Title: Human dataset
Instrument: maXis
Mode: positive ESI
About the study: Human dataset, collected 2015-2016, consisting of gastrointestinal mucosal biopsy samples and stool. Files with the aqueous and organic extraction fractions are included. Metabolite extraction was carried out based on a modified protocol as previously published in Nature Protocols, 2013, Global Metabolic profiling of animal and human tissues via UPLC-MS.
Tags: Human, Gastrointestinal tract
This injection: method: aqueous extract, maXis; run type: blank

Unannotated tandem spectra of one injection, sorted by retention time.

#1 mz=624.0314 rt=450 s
477.9878: 0.05; 540.0048: 0.11; 558.0136: 0.05; 622.0290: 1.00

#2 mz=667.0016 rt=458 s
102.0658: 0.07; 131.0860: 0.08; 171.1135: 0.08; 173.1346: 0.07; 178.9737: 0.07; 206.9314: 0.09; 275.1239: 0.08; 424.8010: 0.07; 464.8961: 0.07; 477.9923: 0.10; 488.3326: 0.07; 536.5106: 0.09; 537.4246: 0.09; 540.0054: 0.20; 602.0073: 0.10; 603.1694: 0.08; 622.0255: 1.00; 623.0249: 0.23

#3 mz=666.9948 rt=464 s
137.0769: 0.07; 161.0069: 0.08; 208.0767: 0.08; 340.8499: 0.07; 390.3882: 0.09; 392.8467: 0.08; 393.1778: 0.07; 460.5347: 0.07; 477.9839: 0.10; 537.6853: 0.07; 539.9987: 0.09; 541.0276: 0.08; 563.6511: 0.07; 579.9017: 0.08; 620.9909: 0.09; 622.0255: 1.00; 622.1357: 0.08; 623.0259: 0.23

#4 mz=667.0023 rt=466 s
133.0826: 0.09; 227.1167: 0.10; 285.8463: 0.09; 316.0089: 0.08; 318.8563: 0.08; 348.8637: 0.09; 392.0356: 0.08; 457.1923: 0.09; 469.1274: 0.10; 477.9906: 0.09; 517.6773: 0.09; 520.8072: 0.10; 544.7281: 0.09; 561.2234: 0.08; 602.0175: 0.11; 621.2634: 0.10; 622.0249: 1.00; 623.0260: 0.20

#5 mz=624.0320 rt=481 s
477.9881: 0.05; 540.0043: 0.13; 558.0154: 0.04; 622.0292: 1.00

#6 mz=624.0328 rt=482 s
477.9887: 0.06; 540.0049: 0.13; 558.0154: 0.05; 622.0289: 1.00

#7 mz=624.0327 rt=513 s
477.9880: 0.05; 540.0042: 0.13; 558.0146: 0.04; 622.0285: 1.00

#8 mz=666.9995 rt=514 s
255.9037: 0.06; 267.8271: 0.07; 290.9402: 0.06; 309.1875: 0.07; 313.2037: 0.07; 339.1639: 0.06; 386.2754: 0.07; 418.8976: 0.06; 433.8704: 0.06; 437.1101: 0.07; 460.8335: 0.07; 529.1144: 0.08; 531.1511: 0.07; 540.0092: 0.12; 603.0181: 0.06; 619.8078: 0.07; 622.0289: 1.00; 623.0383: 0.13

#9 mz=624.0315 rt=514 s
477.9882: 0.06; 540.0051: 0.12; 558.0145: 0.04; 622.0291: 1.00

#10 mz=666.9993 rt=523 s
205.0997: 0.09; 266.8229: 0.10; 281.3174: 0.09; 295.1904: 0.09; 342.9119: 0.09; 356.0587: 0.10; 370.9673: 0.09; 403.1612: 0.09; 409.1663: 0.09; 415.9667: 0.10; 476.0154: 0.10; 540.0057: 0.20; 558.0222: 0.10; 612.4611: 0.09; 621.1447: 0.09; 621.7542: 0.11; 622.0264: 1.00; 623.0330: 0.17

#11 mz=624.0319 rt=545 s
477.9874: 0.05; 540.0047: 0.14; 622.0286: 1.00

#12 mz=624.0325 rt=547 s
477.9879: 0.05; 540.0043: 0.15; 558.0144: 0.05; 622.0291: 1.00

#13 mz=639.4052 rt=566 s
158.9653: 0.08; 183.1032: 0.08; 187.0078: 0.08; 229.0109: 0.08; 234.9173: 0.08; 288.0721: 0.08; 301.1429: 0.10; 315.0838: 0.09; 318.8421: 0.08; 328.1949: 0.08; 345.2052: 0.08; 349.8297: 0.09; 395.0839: 0.08; 438.9114: 0.10; 501.9868: 0.08; 542.0037: 0.08; 602.0264: 0.14; 639.4036: 1.00

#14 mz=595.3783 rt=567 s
149.0221: 0.10; 161.8353: 0.09; 171.0667: 0.11; 200.1032: 0.10; 297.0609: 0.11; 301.1393: 0.19; 315.0697: 0.09; 328.1841: 0.09; 341.1509: 0.09; 355.1161: 0.10; 357.2371: 0.11; 358.0117: 0.10; 380.0924: 0.09; 421.0361: 0.09; 465.1705: 0.09; 477.0393: 0.09; 509.2769: 0.10; 595.3790: 1.00

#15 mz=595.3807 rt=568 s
217.9692: 0.08; 279.0482: 0.10; 295.2757: 0.08; 296.8970: 0.08; 297.0648: 0.08; 301.1399: 0.24; 302.1501: 0.08; 315.2320: 0.11; 317.1156: 0.12; 319.1922: 0.12; 319.2229: 0.10; 320.2297: 0.10; 327.1837: 0.08; 371.1050: 0.09; 415.0779: 0.08; 423.1474: 0.08; 427.9162: 0.08; 595.3796: 1.00

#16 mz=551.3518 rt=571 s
149.0452: 0.08; 158.9629: 0.09; 240.9515: 0.07; 271.0903: 0.08; 274.9163: 0.10; 277.2150: 0.09; 293.9792: 0.07; 297.0683: 0.07; 302.1329: 0.08; 313.1462: 0.09; 328.2346: 0.08; 360.9967: 0.07; 371.2123: 0.09; 377.8598: 0.09; 389.7759: 0.07; 414.7581: 0.08; 450.1515: 0.08; 551.3521: 1.00

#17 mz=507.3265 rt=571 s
188.0777: 0.09; 235.0710: 0.09; 237.7872: 0.08; 243.1131: 0.12; 261.0360: 0.09; 271.0017: 0.09; 293.1210: 0.09; 301.1454: 0.08; 313.1533: 0.09; 323.1585: 0.08; 339.2079: 0.08; 349.1089: 0.08; 376.8674: 0.08; 388.0864: 0.08; 406.3165: 0.08; 445.0420: 0.08; 483.9937: 0.08; 507.3266: 1.00

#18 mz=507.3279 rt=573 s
125.0265: 0.09; 145.0368: 0.09; 149.0223: 0.09; 155.0691: 0.11; 162.0528: 0.09; 164.9222: 0.09; 183.0951: 0.08; 184.1024: 0.09; 213.9526: 0.08; 222.9986: 0.09; 242.9612: 0.08; 297.0609: 0.09; 339.3066: 0.09; 369.1126: 0.08; 371.1634: 0.09; 404.1675: 0.08; 410.4860: 0.08; 507.3268: 1.00

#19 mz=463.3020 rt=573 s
56.0829: 0.12; 98.9591: 0.10; 113.9756: 0.10; 151.0906: 0.12; 160.0348: 0.11; 165.9193: 0.11; 168.0564: 0.10; 178.9737: 0.13; 211.8528: 0.13; 227.9382: 0.10; 236.0581: 0.11; 243.8202: 0.11; 275.7474: 0.12; 293.0596: 0.12; 307.1217: 0.10; 341.0921: 0.15; 401.1640: 0.12; 463.3002: 1.00

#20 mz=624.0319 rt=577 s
477.9885: 0.04; 540.0046: 0.13; 558.0156: 0.04; 622.0290: 1.00

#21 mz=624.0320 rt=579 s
477.9886: 0.04; 540.0043: 0.11; 622.0286: 1.00

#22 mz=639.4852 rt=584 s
133.0872: 0.12; 169.0061: 0.13; 184.9747: 0.13; 316.9921: 0.13; 321.2055: 0.32; 328.2274: 0.15; 339.2196: 0.99; 340.2244: 0.35; 357.2292: 1.00; 358.2356: 0.29; 373.2208: 0.15; 375.2420: 0.47; 376.2438: 0.21; 430.6758: 0.13; 530.6840: 0.12; 563.0947: 0.12; 586.4302: 0.13; 639.4850: 0.33

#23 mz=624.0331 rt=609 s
393.9704: 0.04; 477.9875: 0.05; 540.0047: 0.14; 558.0133: 0.05; 622.0291: 1.00

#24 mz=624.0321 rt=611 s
477.9866: 0.04; 540.0043: 0.13; 558.0159: 0.05; 622.0289: 1.00

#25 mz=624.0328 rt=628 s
393.9692: 0.04; 477.9874: 0.05; 540.0051: 0.12; 558.0149: 0.04; 622.0290: 1.00

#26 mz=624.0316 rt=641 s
477.9881: 0.04; 540.0042: 0.12; 558.0150: 0.05; 622.0285: 1.00

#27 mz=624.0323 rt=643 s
477.9877: 0.06; 540.0051: 0.14; 558.0153: 0.04; 622.0288: 1.00

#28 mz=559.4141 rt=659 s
115.9594: 0.09; 125.0355: 0.10; 133.9739: 0.10; 178.1159: 0.08; 185.0018: 0.09; 222.0143: 0.11; 236.8530: 0.09; 275.2725: 0.08; 284.8224: 0.07; 307.1950: 0.08; 319.2577: 0.08; 352.1700: 0.10; 368.9296: 0.07; 371.2508: 0.09; 394.9498: 0.09; 411.1793: 0.07; 497.4502: 0.10; 559.4130: 1.00

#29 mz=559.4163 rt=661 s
125.0311: 0.10; 174.9888: 0.09; 198.0084: 0.09; 224.8131: 0.09; 259.9518: 0.10; 277.0232: 0.09; 325.1306: 0.11; 346.1922: 0.10; 357.0422: 0.09; 368.0901: 0.13; 374.9483: 0.12; 376.9100: 0.09; 435.6778: 0.09; 436.2464: 0.11; 470.1831: 0.15; 472.8247: 0.10; 492.8811: 0.09; 559.4160: 1.00

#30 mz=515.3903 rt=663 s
113.0587: 0.09; 167.0505: 0.08; 168.0385: 0.08; 180.9926: 0.07; 196.9720: 0.08; 268.1852: 0.07; 276.9736: 0.11; 291.0591: 0.08; 299.1139: 0.10; 308.2866: 0.09; 346.8250: 0.10; 373.7177: 0.08; 386.7437: 0.08; 413.1193: 0.09; 428.7435: 0.08; 449.7470: 0.08; 476.9616: 0.08; 515.3893: 1.00

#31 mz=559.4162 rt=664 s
184.8856: 0.14; 207.0545: 0.11; 224.1698: 0.10; 289.9241: 0.10; 294.1089: 0.10; 295.8159: 0.11; 304.9275: 0.10; 323.6520: 0.11; 350.1683: 0.09; 373.9136: 0.11; 381.7648: 0.11; 400.8379: 0.09; 401.7876: 0.10; 430.3955: 0.10; 446.7715: 0.10; 447.2254: 0.09; 517.0628: 0.10; 559.4171: 1.00

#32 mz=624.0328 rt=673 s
477.9873: 0.07; 540.0048: 0.15; 558.0175: 0.05; 622.0292: 1.00

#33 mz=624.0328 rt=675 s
477.9873: 0.05; 540.0042: 0.12; 558.0139: 0.04; 622.0285: 1.00

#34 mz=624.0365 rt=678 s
477.9909: 0.04; 540.0088: 0.11; 558.0191: 0.04; 622.0334: 1.00

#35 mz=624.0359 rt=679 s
477.9911: 0.05; 540.0089: 0.12; 558.0199: 0.04; 622.0334: 1.00

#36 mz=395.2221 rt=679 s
131.0014: 0.31; 156.9799: 0.55; 158.9746: 0.33; 158.9956: 0.67; 167.0376: 0.32; 169.0337: 0.30; 170.9955: 0.80; 173.0103: 0.88; 174.9899: 1.00; 176.9883: 0.37; 181.0540: 0.35; 184.9864: 0.70; 185.0126: 0.61; 189.0076: 0.80; 191.0046: 0.34; 199.0258: 0.54; 313.1706: 0.47; 331.1787: 0.50

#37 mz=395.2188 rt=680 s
142.9976: 0.37; 156.9782: 0.35; 158.9947: 0.82; 167.0352: 0.57; 170.9931: 0.97; 172.9889: 0.48; 173.0109: 0.99; 174.9897: 0.87; 176.9861: 0.39; 184.9838: 1.00; 185.0092: 0.85; 187.0207: 0.58; 189.0053: 0.91; 191.0004: 0.41; 199.0000: 0.36; 199.0250: 0.71; 313.1628: 0.36; 331.1779: 0.50

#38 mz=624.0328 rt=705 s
393.9695: 0.04; 477.9883: 0.06; 540.0049: 0.15; 558.0132: 0.05; 622.0286: 1.00

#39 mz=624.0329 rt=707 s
477.9890: 0.06; 540.0049: 0.13; 558.0158: 0.04; 622.0289: 1.00

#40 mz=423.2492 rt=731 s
112.9885: 0.35; 142.9983: 0.41; 153.0209: 0.39; 158.9935: 0.71; 167.0357: 0.59; 170.9965: 0.68; 173.0098: 0.82; 174.9895: 1.00; 176.9846: 0.43; 183.0480: 0.33; 184.9883: 0.46; 185.0094: 0.48; 187.0251: 0.48; 189.0057: 0.86; 195.0668: 0.33; 199.0242: 0.55; 341.1970: 0.44; 359.2047: 0.35

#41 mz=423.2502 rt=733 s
116.9724: 0.32; 130.9990: 0.39; 139.0060: 0.22; 158.9933: 0.39; 167.0394: 0.28; 170.9950: 1.00; 173.0100: 0.74; 174.9894: 0.36; 176.9860: 0.25; 181.0531: 0.29; 185.0107: 0.35; 189.0044: 0.91; 199.0013: 0.45; 213.0417: 0.23; 341.1991: 0.34; 359.2051: 0.29; 361.2006: 0.28; 377.2176: 0.38

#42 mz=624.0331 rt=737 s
393.9689: 0.05; 477.9872: 0.05; 540.0048: 0.16; 558.0144: 0.04; 622.0286: 1.00

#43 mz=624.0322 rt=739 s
477.9890: 0.05; 540.0049: 0.15; 558.0150: 0.04; 622.0287: 1.00

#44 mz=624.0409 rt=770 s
477.9940: 0.06; 540.0119: 0.13; 558.0228: 0.05; 622.0369: 1.00

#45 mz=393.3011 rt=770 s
98.9783: 0.11; 116.9784: 0.10; 121.0267: 0.10; 143.0028: 0.09; 147.0350: 0.10; 149.0258: 1.00; 155.0398: 0.09; 157.0197: 0.15; 170.9950: 0.16; 173.0146: 0.15; 184.9881: 0.21; 185.0141: 0.17; 238.0662: 0.10; 255.0876: 0.15; 313.1689: 0.12; 331.1822: 0.17; 346.2190: 0.11; 391.2858: 0.13

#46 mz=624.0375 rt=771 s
477.9904: 0.06; 540.0084: 0.12; 558.0174: 0.05; 622.0314: 1.00

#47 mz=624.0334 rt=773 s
477.9882: 0.05; 540.0055: 0.12; 558.0149: 0.04; 622.0292: 1.00

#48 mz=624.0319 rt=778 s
393.9677: 0.04; 477.9872: 0.06; 540.0051: 0.13; 558.0143: 0.05; 622.0282: 1.00

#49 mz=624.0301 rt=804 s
477.9849: 0.06; 540.0024: 0.13; 558.0137: 0.04; 622.0266: 1.00

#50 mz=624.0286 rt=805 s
477.9847: 0.06; 540.0020: 0.12; 558.0121: 0.04; 622.0259: 1.00

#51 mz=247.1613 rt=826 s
59.9501: 0.10; 107.0612: 0.06; 117.0119: 0.05; 124.0851: 1.00; 125.0868: 0.18; 140.9752: 0.09; 148.0845: 0.38; 149.0943: 0.12; 149.9718: 0.06; 151.1157: 0.07; 158.9835: 0.07; 165.1110: 0.20; 166.9919: 0.09; 178.1615: 0.05; 184.0760: 0.05; 208.1144: 0.06; 245.1257: 0.06

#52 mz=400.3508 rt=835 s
107.0496: 0.08; 110.0921: 0.07; 116.9690: 0.07; 126.9707: 0.08; 150.1367: 0.07; 172.1321: 0.09; 189.0926: 0.07; 233.0694: 0.14; 245.1494: 0.07; 246.1713: 0.07; 247.9297: 0.08; 274.2068: 0.07; 284.2580: 0.08; 314.0067: 0.07; 339.9896: 0.10; 348.9840: 0.07; 398.3316: 0.09; 400.3474: 1.00

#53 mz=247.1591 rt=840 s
44.9491: 0.07; 107.0575: 0.14; 119.0842: 0.07; 123.0515: 0.07; 124.0838: 1.00; 124.1024: 0.19; 125.0914: 0.08; 126.1422: 0.05; 135.9663: 0.06; 148.0810: 0.32; 162.1077: 0.07; 165.1080: 0.07; 189.0701: 0.06; 189.1021: 0.09; 190.1321: 0.07; 204.0919: 0.10; 212.0771: 0.06; 233.1459: 0.08

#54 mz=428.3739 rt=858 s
134.0988: 0.08; 155.9452: 0.08; 158.9563: 0.07; 170.9941: 0.08; 176.0053: 0.07; 181.0594: 0.07; 184.8811: 0.10; 233.0670: 0.07; 244.1608: 0.07; 277.9752: 0.07; 315.1945: 0.07; 327.2101: 0.11; 349.1989: 0.07; 356.2784: 0.07; 373.2185: 0.07; 384.2703: 0.09; 415.2561: 0.08; 428.3773: 1.00

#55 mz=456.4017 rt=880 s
96.0739: 0.08; 150.9237: 0.09; 172.1043: 0.09; 176.0556: 0.10; 184.8845: 0.10; 184.9704: 0.09; 204.0997: 0.10; 232.0020: 0.11; 236.2967: 0.09; 244.1711: 0.08; 291.0410: 0.13; 291.0750: 0.10; 321.9432: 0.10; 323.1427: 0.11; 329.1591: 0.12; 381.2260: 0.09; 413.2944: 0.09; 456.4007: 1.00

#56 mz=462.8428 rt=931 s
130.9160: 0.09; 158.9624: 1.00; 162.9046: 0.10; 185.1183: 0.12; 190.8990: 0.09; 191.0446: 0.09; 226.9483: 0.17; 227.9534: 0.09; 233.0688: 0.12; 237.2233: 0.10; 294.9334: 0.21; 302.1843: 0.09; 307.1144: 0.10; 330.1093: 0.11; 349.1304: 0.10; 395.1777: 0.11; 402.3025: 0.09; 460.4480: 0.09

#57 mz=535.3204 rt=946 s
121.0799: 0.11; 158.9643: 0.12; 162.9933: 0.12; 189.0170: 0.11; 199.0618: 0.12; 255.0591: 0.14; 263.9382: 0.14; 284.8128: 0.12; 285.8100: 0.10; 323.1234: 0.10; 335.1643: 0.12; 380.7562: 0.12; 401.1682: 0.10; 405.7885: 0.11; 410.3541: 0.13; 532.3256: 0.10; 533.2443: 0.14; 535.3218: 1.00

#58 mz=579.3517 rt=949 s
176.0617: 0.16; 205.0270: 0.11; 210.0152: 0.08; 299.1947: 0.09; 301.1405: 0.12; 315.1811: 0.08; 327.2296: 0.10; 328.2330: 0.09; 329.2422: 0.09; 343.2310: 0.08; 373.1205: 0.10; 373.2319: 0.07; 399.1228: 0.07; 447.1943: 0.07; 487.2996: 0.07; 507.3173: 0.07; 523.2858: 0.12; 579.3509: 1.00

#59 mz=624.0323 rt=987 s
477.9874: 0.05; 540.0049: 0.11; 622.0291: 1.00

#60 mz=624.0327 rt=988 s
477.9880: 0.05; 540.0045: 0.13; 558.0145: 0.04; 622.0286: 1.00

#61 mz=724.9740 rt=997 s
152.1455: 0.14; 230.8888: 0.13; 248.8945: 0.13; 452.0469: 0.13; 486.2658: 0.12; 564.6804: 0.13; 582.0126: 0.22; 617.9449: 0.14; 622.0324: 0.33; 643.9304: 0.14; 651.0521: 0.15; 680.7809: 0.13; 681.9557: 0.22; 683.9359: 0.14; 701.9578: 1.00; 702.9674: 0.34; 703.9576: 0.43; 713.9359: 0.20

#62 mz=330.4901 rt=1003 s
156.8657: 0.14; 172.8624: 0.48; 179.8753: 0.13; 190.8706: 1.00; 197.8921: 0.13; 200.8659: 0.57; 201.8670: 0.15; 202.8692: 0.29; 203.8815: 0.15; 208.8800: 0.82; 215.8999: 0.16; 218.8670: 0.43; 226.8912: 0.52; 236.8762: 0.29; 246.8623: 0.31; 254.8891: 0.35; 264.8712: 0.31; 282.8838: 0.17

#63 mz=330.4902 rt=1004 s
128.8754: 0.28; 156.8677: 0.22; 165.1111: 0.25; 172.8593: 1.00; 175.8574: 0.23; 179.8749: 0.21; 180.8870: 0.35; 190.8728: 0.91; 200.8687: 0.70; 202.8679: 0.25; 208.8821: 0.83; 226.8930: 0.77; 236.8811: 0.19; 246.8585: 0.41; 247.8615: 0.21; 254.8906: 0.23; 264.8708: 0.52; 282.8799: 0.51

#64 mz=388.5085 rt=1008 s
114.9666: 0.17; 115.9588: 1.00; 133.9686: 0.33; 134.9704: 0.21; 149.0232: 0.24; 177.9805: 0.17; 218.8671: 0.26; 229.9140: 0.18; 245.9726: 0.18; 255.8254: 0.21; 291.9376: 0.20; 292.8363: 0.19; 293.8467: 0.19; 296.9792: 0.22; 313.9404: 0.24; 334.9324: 0.18; 370.9516: 0.18; 373.9694: 0.26

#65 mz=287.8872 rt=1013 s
128.8717: 0.20; 144.8680: 0.18; 156.8658: 0.32; 156.8894: 0.17; 162.8762: 0.27; 170.8653: 0.20; 172.8604: 0.81; 174.8995: 0.24; 178.8751: 0.16; 179.8855: 0.15; 180.8842: 0.37; 190.8716: 1.00; 200.8694: 0.31; 202.8705: 0.17; 208.8821: 0.82; 226.8915: 0.56; 246.8635: 0.22; 264.8692: 0.15

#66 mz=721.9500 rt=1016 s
136.0594: 0.11; 152.0575: 0.12; 282.8763: 0.11; 337.1714: 0.12; 413.9323: 0.12; 475.8024: 0.11; 510.9465: 0.11; 518.7764: 0.12; 602.0161: 0.39; 614.4494: 0.15; 622.0262: 0.13; 661.5417: 0.12; 683.9514: 0.17; 688.5093: 0.14; 701.9585: 1.00; 702.9525: 0.12; 711.9552: 0.30; 720.1758: 0.14

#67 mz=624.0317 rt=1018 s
540.0045: 0.11; 622.0283: 1.00

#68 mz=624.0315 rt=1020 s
477.9876: 0.05; 540.0037: 0.12; 558.0136: 0.04; 622.0287: 1.00
